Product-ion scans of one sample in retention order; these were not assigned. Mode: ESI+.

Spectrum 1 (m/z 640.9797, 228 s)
118.987 32
170.985 37
236.944 37
253.954 46
255.960 36
265.129 34
294.985 34
316.075 41
320.936 34
379.456 42
393.998 46
419.999 37
448.005 69
464.347 54
474.123 53
503.512 36
518.022 54
526.949 41
542.965 36
543.029 44
547.060 39
582.014 51
582.063 34
594.058 32
601.925 37
602.032 100
622.266 34
634.924 58

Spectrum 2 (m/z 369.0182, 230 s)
84.958 66
113.064 63
129.054 66
163.116 71
188.015 63
201.011 66
213.888 80
233.053 57
235.051 77
242.969 54
247.937 94
262.937 57
265.109 66
274.972 60
294.897 54
307.981 69
314.946 57
328.993 74
333.950 57
338.735 100
348.000 60
348.176 86
349.007 63
358.015 77
359.952 74
360.915 74
361.021 74

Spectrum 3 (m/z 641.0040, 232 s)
155.076 10
168.002 16
209.918 10
249.975 14
262.996 10
267.001 17
276.084 12
307.987 21
308.924 15
311.950 12
363.981 10
370.999 11
408.409 11
440.054 10
444.246 12
469.449 13
492.394 14
506.938 11
521.534 11
526.896 11
535.543 10
546.840 13
548.824 18
583.437 10
602.022 42
611.034 11
622.031 15
641.004 100

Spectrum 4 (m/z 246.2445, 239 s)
84.957 4
100.967 5
106.086 6
140.985 5
142.998 5
224.940 10
228.225 8
229.229 5
237.983 7
246.241 100

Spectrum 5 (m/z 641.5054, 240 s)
113.075 43
125.039 32
150.873 31
192.998 27
242.949 39
268.979 41
270.925 27
321.999 32
393.971 28
401.923 32
402.027 38
413.935 28
431.942 32
436.950 31
469.015 32
517.024 34
528.961 31
530.983 41
541.153 28
553.498 43
559.008 31
576.090 35
578.902 32
601.973 30
602.020 100
603.040 28
604.069 36
622.038 55

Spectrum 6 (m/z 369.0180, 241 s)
150.005 52
166.911 48
215.971 76
218.044 40
230.948 46
243.086 60
243.942 44
246.921 74
247.933 98
259.927 58
261.062 70
267.943 66
278.969 48
285.956 48
293.102 48
297.984 58
326.001 46
327.383 46
331.827 80
335.902 54
339.001 48
339.698 82
347.324 48
349.011 100
367.011 40
367.199 86
367.269 50

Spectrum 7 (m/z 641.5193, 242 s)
221.032 33
292.987 33
311.952 39
312.135 33
371.972 41
374.934 26
379.258 37
380.949 25
391.950 34
449.825 30
471.873 33
487.936 26
489.025 26
499.999 61
500.832 36
517.946 32
518.017 30
535.950 46
557.990 42
569.972 33
578.848 30
581.972 41
589.919 41
594.964 36
599.830 29
602.018 100
603.019 28
620.694 26

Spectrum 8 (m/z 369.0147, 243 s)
114.056 21
158.901 34
205.961 22
229.924 39
238.141 31
250.976 22
252.928 26
260.928 27
267.943 21
268.922 31
268.988 26
276.016 31
283.132 29
284.016 33
304.941 23
314.965 34
316.997 24
323.916 27
327.025 28
327.954 22
329.999 36
334.066 23
334.944 28
339.766 23
347.688 23
349.001 100
354.136 23
360.008 53

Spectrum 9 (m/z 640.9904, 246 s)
221.973 32
235.960 22
246.911 32
252.928 19
255.024 20
267.035 18
270.989 17
284.958 20
289.943 18
316.965 23
321.288 22
331.947 45
335.022 26
358.885 17
393.951 18
406.973 35
421.020 18
423.288 17
440.932 17
472.929 21
515.414 17
521.628 22
523.498 25
543.010 25
545.665 24
560.570 19
602.031 100
603.034 41

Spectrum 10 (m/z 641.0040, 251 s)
145.058 28
148.935 29
176.959 28
189.955 33
260.980 21
280.216 28
290.898 24
316.946 25
324.975 21
353.958 24
369.076 22
373.986 26
408.024 24
413.223 34
413.980 34
433.981 24
435.981 31
442.829 39
482.032 24
492.981 25
508.988 37
509.130 29
519.999 22
549.957 33
558.993 28
587.570 28
602.018 100
604.014 26

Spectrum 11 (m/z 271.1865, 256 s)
109.101 5
115.958 5
148.066 4
158.995 7
161.096 4
175.047 6
191.022 5
227.041 7
235.062 6
237.095 6
257.892 4
258.977 5
271.187 100

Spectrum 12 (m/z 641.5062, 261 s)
82.948 38
211.066 35
218.055 37
229.010 65
232.899 50
243.061 57
319.000 42
348.964 35
421.848 37
428.865 42
448.026 47
451.894 53
460.000 35
498.057 33
516.868 38
517.970 45
521.901 35
522.848 48
536.920 33
553.476 42
554.995 35
561.506 40
573.973 40
583.463 37
584.865 35
590.049 40
597.037 37
641.498 100

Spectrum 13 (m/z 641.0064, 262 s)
136.001 24
155.104 19
172.946 24
240.973 24
267.152 25
291.956 34
293.013 19
294.985 26
334.042 23
339.871 22
356.232 19
400.826 20
465.974 17
478.973 17
490.887 18
491.032 21
522.144 18
526.792 22
556.492 22
556.981 18
563.870 17
567.951 18
573.039 18
584.085 28
598.823 28
602.025 63
602.349 28
640.999 100

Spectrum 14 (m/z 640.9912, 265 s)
147.950 18
170.901 16
185.946 13
227.997 14
235.061 18
299.966 21
332.941 14
367.961 21
377.025 13
433.133 14
435.916 15
435.965 14
436.814 14
436.976 15
460.838 13
478.820 20
517.998 13
529.936 14
535.056 16
551.411 14
572.030 13
577.985 16
580.997 23
597.985 18
602.018 38
622.034 20
638.980 19
640.997 100

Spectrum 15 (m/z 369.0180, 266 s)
146.978 47
158.984 47
162.961 60
218.049 51
238.933 100
269.069 49
270.975 65
284.932 49
285.932 47
285.963 56
288.989 65
291.926 60
293.980 47
294.978 47
295.071 49
297.993 84
303.000 53
306.935 74
306.997 77
326.096 63
339.740 74
341.799 44
345.098 49
348.716 86
349.005 67
349.072 67
360.008 53
367.205 51

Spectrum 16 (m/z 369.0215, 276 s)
121.064 27
207.138 34
221.019 36
244.943 30
265.905 35
279.026 31
295.986 32
297.729 32
297.996 44
301.055 39
307.021 39
312.046 57
318.689 34
318.744 29
319.217 62
327.018 35
338.013 36
339.011 29
339.880 38
341.791 31
342.351 35
348.751 53
349.003 100
351.015 42
352.942 36
357.999 51
366.205 29
367.135 30

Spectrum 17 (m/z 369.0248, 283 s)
100.963 37
125.989 47
139.074 42
204.963 45
226.920 40
228.971 37
229.928 39
232.920 52
243.900 76
246.920 63
253.907 50
290.928 34
292.051 60
295.192 45
297.990 34
325.050 53
325.960 37
326.014 56
330.052 63
338.757 44
347.279 39
347.987 45
348.013 44
348.737 35
349.004 100
350.007 56
355.950 35
358.032 53

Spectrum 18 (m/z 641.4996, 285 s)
167.998 37
175.032 37
260.864 41
269.821 63
276.937 48
291.058 78
315.070 50
322.186 48
337.369 61
403.026 52
441.014 52
489.151 74
497.127 43
499.159 35
511.031 33
512.015 39
539.603 35
541.864 48
572.814 43
597.928 48
602.015 100
603.018 63
608.160 46
617.954 33
620.446 67
622.013 33
623.148 41
641.498 43

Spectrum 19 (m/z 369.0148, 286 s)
137.061 50
193.192 34
229.909 36
246.916 51
247.933 100
272.024 30
275.908 34
287.946 50
288.970 39
296.928 41
318.001 41
321.967 49
328.000 40
329.011 34
330.936 34
331.965 47
338.705 81
339.740 34
340.950 30
348.011 41
348.070 41
348.755 49
349.009 63
356.936 30
358.003 40
359.998 31
367.002 39
367.208 31

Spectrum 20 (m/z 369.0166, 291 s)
101.023 71
171.031 58
227.061 68
230.989 63
233.970 55
239.101 79
239.928 63
258.114 55
270.934 55
274.926 89
285.950 61
288.126 89
298.996 82
307.988 61
313.050 66
315.943 63
321.113 63
328.689 61
333.045 58
338.710 82
345.057 55
347.858 61
348.731 79
349.018 100
359.018 100
367.138 79
367.195 63

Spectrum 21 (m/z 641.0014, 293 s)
140.918 32
198.869 34
204.975 62
213.921 40
225.101 32
250.930 38
281.970 31
309.975 29
313.277 29
325.929 47
329.862 50
353.035 32
376.976 32
379.075 31
457.973 32
462.838 37
480.015 34
493.057 29
499.525 29
547.566 68
551.981 37
579.998 75
582.025 65
602.013 43
623.959 34
637.862 51
637.966 34
640.993 100

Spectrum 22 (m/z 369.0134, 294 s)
129.062 49
157.025 45
160.967 59
184.875 39
192.075 53
209.114 37
214.883 45
229.925 47
245.934 47
245.984 61
247.932 47
248.924 47
282.988 47
285.958 59
288.753 57
292.925 35
297.979 43
300.980 45
307.996 90
326.045 94
329.961 96
333.734 47
338.002 100
340.266 65
348.745 51
348.999 47
350.000 47
360.002 69

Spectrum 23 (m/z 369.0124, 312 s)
143.007 32
156.998 45
205.925 46
208.039 28
210.922 37
212.913 28
229.921 28
229.967 44
230.063 26
238.929 35
240.105 28
243.941 59
247.937 73
254.959 27
273.021 27
282.190 29
298.894 37
321.115 73
324.962 38
329.944 44
329.996 36
338.167 27
339.966 33
342.978 28
357.012 33
358.014 91
367.265 27
369.011 100

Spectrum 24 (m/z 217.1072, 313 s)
90.969 5
99.987 8
150.992 5
191.019 5
196.125 10
197.984 9
217.104 100

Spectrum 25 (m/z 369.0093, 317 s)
122.969 37
148.900 48
216.068 42
224.087 38
228.148 63
243.955 42
246.938 40
254.922 92
266.989 48
267.938 37
285.127 47
285.942 38
287.060 40
288.740 52
308.154 67
311.125 37
328.712 38
328.998 38
333.946 42
338.005 57
339.009 77
345.012 45
347.154 38
348.011 97
349.002 57
350.310 75
357.012 52
358.003 100

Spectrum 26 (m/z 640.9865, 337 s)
262.967 36
335.031 36
344.057 48
352.922 50
366.861 75
405.214 43
455.981 36
476.928 50
477.081 39
490.913 45
508.180 41
521.999 75
547.046 75
581.046 43
582.021 52
585.489 43
587.290 36
589.091 41
593.063 48
598.039 39
602.029 100
602.065 52
603.222 61
609.137 55
622.066 41

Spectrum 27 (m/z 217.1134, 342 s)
113.094 57
170.003 97
170.983 54
175.076 100
178.128 92
182.823 46
193.003 57
193.983 87

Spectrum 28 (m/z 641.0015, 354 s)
204.951 28
234.924 24
263.019 24
330.895 26
344.973 22
382.860 24
430.863 22
435.753 22
491.055 30
530.058 22
534.083 32
550.816 21
551.127 24
562.051 29
600.087 20
600.983 21
603.020 33
622.070 35
641.005 100

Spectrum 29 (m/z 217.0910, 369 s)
98.986 68
125.986 86
149.097 68
161.101 96
204.055 100
212.008 64

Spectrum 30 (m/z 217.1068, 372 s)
98.974 7
134.886 6
153.023 9
169.995 8
176.036 10
186.921 6
205.010 12
217.105 100

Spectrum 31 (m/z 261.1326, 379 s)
81.069 6
156.058 11
174.994 6
176.113 4
177.120 4
207.026 9
227.122 6
261.131 100

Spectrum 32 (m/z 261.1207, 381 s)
141.107 86
203.048 100
220.185 68
221.029 89
235.067 71
248.038 82

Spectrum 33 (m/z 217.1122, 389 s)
78.926 100
117.997 65
134.883 74
151.975 65
152.897 68
154.932 68
175.934 82
190.055 74
202.086 53

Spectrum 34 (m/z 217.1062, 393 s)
151.937 6
173.096 14
174.951 5
192.964 5
201.101 5
217.106 100

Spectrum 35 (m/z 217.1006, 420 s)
134.962 9
136.007 7
151.019 6
192.959 5
217.103 100

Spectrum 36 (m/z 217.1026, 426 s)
151.920 5
217.106 100

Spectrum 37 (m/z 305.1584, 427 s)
148.894 7
154.100 11
212.912 7
260.245 13
305.158 100

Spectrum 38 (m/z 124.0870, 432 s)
107.053 5
124.086 100

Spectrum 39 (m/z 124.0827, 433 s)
123.089 7
124.085 100

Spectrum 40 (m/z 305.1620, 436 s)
97.986 100
169.051 47
289.272 53

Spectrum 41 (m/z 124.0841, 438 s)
83.059 5
98.061 5
124.087 100

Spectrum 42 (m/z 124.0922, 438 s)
83.055 100

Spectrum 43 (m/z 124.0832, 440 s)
83.059 14
107.065 5
124.087 100

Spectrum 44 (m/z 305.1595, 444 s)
190.058 5
221.882 6
281.024 6
305.159 100

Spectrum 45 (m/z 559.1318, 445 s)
180.901 3
224.059 4
225.045 3
274.964 3
282.054 3
283.275 6
285.021 4
299.082 7
346.976 3
373.098 4
397.168 2
411.208 3
480.992 3
493.004 3
519.246 3
543.177 2
559.129 100

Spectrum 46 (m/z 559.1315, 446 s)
113.133 2
208.195 1
225.064 2
248.941 2
285.003 2
297.083 2
299.062 2
299.308 3
301.208 2
333.882 2
355.078 1
357.064 2
373.085 2
373.113 3
393.267 1
405.265 2
417.030 1
488.305 2
505.113 2
552.135 1
555.995 2
559.130 100

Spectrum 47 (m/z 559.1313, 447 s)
107.965 3
128.953 4
144.982 2
159.972 3
244.921 3
256.134 2
268.993 2
292.270 3
297.066 3
299.074 4
301.210 2
302.038 3
372.097 5
373.100 4
463.283 2
488.435 5
513.875 2
517.273 3
520.951 3
534.144 2
557.064 3
559.130 100

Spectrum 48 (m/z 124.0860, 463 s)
96.054 11
116.975 5
124.086 100

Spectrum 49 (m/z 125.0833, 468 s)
83.058 21
107.060 13
125.082 100

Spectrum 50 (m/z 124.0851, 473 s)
83.058 3
99.947 3
124.087 100

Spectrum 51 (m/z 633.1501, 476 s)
97.059 4
113.092 10
164.926 4
210.056 7
228.024 4
232.977 6
285.178 6
290.052 10
297.089 4
301.067 6
316.777 8
324.983 4
362.904 5
373.096 10
374.791 7
376.755 6
418.722 4
421.991 4
448.928 4
452.992 5
511.038 6
562.954 5
585.929 6
592.976 13
596.888 5
597.043 5
613.225 6
633.154 100

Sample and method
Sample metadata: blank injection
